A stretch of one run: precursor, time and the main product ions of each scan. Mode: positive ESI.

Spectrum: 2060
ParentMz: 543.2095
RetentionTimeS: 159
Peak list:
• 136.0653 999
• 137.0688 33
• 181.0164 33
• 184.0792 65
• 276.1069 65
• 360.1185 49
• 390.1273 81
• 407.1415 49
• 408.1460 597
• 543.2107 49

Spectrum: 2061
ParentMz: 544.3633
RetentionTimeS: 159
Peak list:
• 86.0988 44
• 125.0032 37
• 136.0637 56
• 146.9875 206
• 184.0773 999
• 339.3086 67
• 408.1432 47
• 409.1545 71
• 485.2851 297
• 544.3610 364

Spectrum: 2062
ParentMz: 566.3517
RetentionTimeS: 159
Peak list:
• 146.9892 523
• 181.0126 209
• 184.0792 999
• 339.3034 725
• 361.2822 209
• 383.2708 209
• 485.2820 733
• 507.2554 932
• 544.3610 523
• 566.3476 523

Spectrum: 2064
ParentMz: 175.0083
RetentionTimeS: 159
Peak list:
• 44.0514 95
• 70.0678 189
• 77.0446 95
• 104.0606 95
• 105.0449 95
• 117.0619 95
• 130.0770 505
• 132.0511 999
• 157.0817 189
• 158.0679 189

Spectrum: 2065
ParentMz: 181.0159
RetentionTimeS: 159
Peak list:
• 45.0476 100
• 47.0521 50
• 54.9884 100
• 84.0494 50
• 94.0667 50
• 95.0657 50
• 98.9761 999
• 102.9525 50
• 120.0472 50
• 124.1154 100

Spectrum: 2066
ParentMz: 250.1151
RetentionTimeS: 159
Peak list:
• 44.0514 77
• 86.0740 47
• 114.0705 999

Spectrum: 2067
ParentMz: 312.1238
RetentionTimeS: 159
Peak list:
• 86.0727 43
• 114.0705 999
• 136.0637 113

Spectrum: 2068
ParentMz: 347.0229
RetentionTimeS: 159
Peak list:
• 72.0807 98
• 87.0363 98
• 120.0857 98
• 123.0842 98
• 136.0620 295
• 156.1478 98
• 175.0015 760
• 193.0055 295
• 210.9794 999
• 311.0431 542

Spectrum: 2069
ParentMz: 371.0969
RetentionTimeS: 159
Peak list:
• 73.0312 73
• 85.0315 182
• 101.0647 109
• 111.0439 109
• 119.0392 73
• 129.0612 109
• 136.0670 999
• 190.0298 146
• 192.0052 73
• 235.0192 73

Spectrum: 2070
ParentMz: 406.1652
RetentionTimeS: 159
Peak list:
• 136.0653 999
• 137.0704 357
• 138.0693 79
• 268.1114 35
• 269.1180 94
• 270.1148 150

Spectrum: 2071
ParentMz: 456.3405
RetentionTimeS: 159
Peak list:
• 47.0087 44
• 86.0988 176
• 136.0653 671
• 137.0688 314
• 159.0376 88
• 184.0906 88
• 269.1156 132
• 270.1241 88
• 397.2602 999
• 456.3464 176

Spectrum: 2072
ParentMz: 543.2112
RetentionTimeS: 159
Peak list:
• 136.0653 999
• 184.0811 71
• 276.1022 42
• 350.1395 42
• 390.1356 71
• 397.2574 42
• 408.1488 632

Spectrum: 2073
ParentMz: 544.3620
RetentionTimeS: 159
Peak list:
• 86.0988 176
• 136.0670 197
• 137.0638 33
• 146.9858 229
• 184.0811 999
• 339.3060 114
• 408.1403 83
• 409.1517 76
• 485.2913 609
• 544.3577 487

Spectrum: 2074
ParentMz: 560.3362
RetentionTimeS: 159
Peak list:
• 86.0988 347
• 146.9858 231
• 162.9606 578
• 184.0773 347
• 293.1140 231
• 339.3034 231
• 485.2881 999
• 501.2593 630
• 544.3544 941
• 560.3301 672

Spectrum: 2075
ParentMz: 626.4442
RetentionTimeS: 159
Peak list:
• 86.0962 24
• 97.9567 24
• 104.1079 516
• 184.0792 736
• 443.3626 49
• 501.2719 49
• 560.3202 49
• 567.3682 49
• 608.4263 186
• 626.4380 999

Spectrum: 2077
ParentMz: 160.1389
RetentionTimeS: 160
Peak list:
• 57.0352 520
• 101.0619 999

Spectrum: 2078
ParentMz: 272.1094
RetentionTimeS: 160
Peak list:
• 136.0654 999

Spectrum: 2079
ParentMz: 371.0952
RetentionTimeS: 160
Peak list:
• 85.0354 82
• 86.0336 50
• 101.0619 50
• 111.0469 37
• 129.0597 37
• 136.0654 999
• 190.0280 37

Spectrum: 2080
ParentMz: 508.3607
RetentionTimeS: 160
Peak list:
• 50.0214 42
• 60.0816 42
• 86.0988 211
• 104.1108 609
• 124.9985 84
• 136.0686 211
• 181.0411 126
• 184.0812 999
• 240.1096 169
• 372.0979 211

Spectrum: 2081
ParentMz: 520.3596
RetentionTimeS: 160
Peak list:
• 86.0975 31
• 89.0619 47
• 104.1094 47
• 133.0917 31
• 136.0686 63
• 184.0812 999
• 502.3457 31
• 508.4021 168

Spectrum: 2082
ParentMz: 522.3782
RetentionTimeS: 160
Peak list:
• 184.0793 999

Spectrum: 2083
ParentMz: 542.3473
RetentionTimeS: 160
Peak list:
• 136.0654 148
• 184.0812 999
• 389.1454 34
• 407.1474 95
• 483.2719 34
• 504.3636 44
• 522.3762 66

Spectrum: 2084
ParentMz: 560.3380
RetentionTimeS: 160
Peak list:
• 59.9891 127
• 69.0026 127
• 74.8779 127
• 86.1053 253
• 136.0637 507
• 162.9643 380
• 184.0793 507
• 293.1213 380
• 501.2564 999
• 560.3371 821

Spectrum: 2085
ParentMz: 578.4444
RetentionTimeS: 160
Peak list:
• 50.0532 41
• 104.1079 401
• 159.0341 82
• 164.0155 82
• 184.0773 420
• 501.2564 82
• 518.3464 82
• 560.3238 165
• 560.4435 124
• 578.4420 999

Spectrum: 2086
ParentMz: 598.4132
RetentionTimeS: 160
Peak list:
• 104.1094 575
• 184.0773 771
• 290.9167 44
• 391.0107 44
• 578.4555 66
• 580.4108 167
• 598.4151 999

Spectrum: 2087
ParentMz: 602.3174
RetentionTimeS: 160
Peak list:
• 104.1122 219
• 181.0165 109
• 184.0812 273
• 290.9191 109
• 292.9192 109
• 485.2791 336
• 543.3878 109
• 544.3481 999
• 580.4074 109
• 598.4117 406

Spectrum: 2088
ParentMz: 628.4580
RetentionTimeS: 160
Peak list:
• 104.1108 360
• 164.0713 131
• 184.0793 262
• 185.0836 131
• 186.0887 131
• 544.3580 262
• 569.3687 131
• 602.4373 131
• 610.4353 131
• 628.4625 999

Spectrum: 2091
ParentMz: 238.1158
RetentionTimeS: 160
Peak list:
• 86.0727 50
• 103.0566 49
• 114.0676 355
• 120.0827 999

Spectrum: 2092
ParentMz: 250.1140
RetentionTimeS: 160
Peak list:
• 44.0505 72
• 86.0727 41
• 114.0691 999

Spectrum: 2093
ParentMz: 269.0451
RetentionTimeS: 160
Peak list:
• 114.0691 34
• 136.0670 829
• 137.0688 999

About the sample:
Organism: Homo sapiens
Mass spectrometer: ABI Sciex 6600 TripleTOF
Study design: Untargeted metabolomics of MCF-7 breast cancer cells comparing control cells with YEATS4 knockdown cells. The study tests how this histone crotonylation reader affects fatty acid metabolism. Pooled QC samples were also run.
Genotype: YEATS7 knockdown
Material: breast cancer cells
Strain: MCF-7
Sample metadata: sample source: MCF-7 cell
Data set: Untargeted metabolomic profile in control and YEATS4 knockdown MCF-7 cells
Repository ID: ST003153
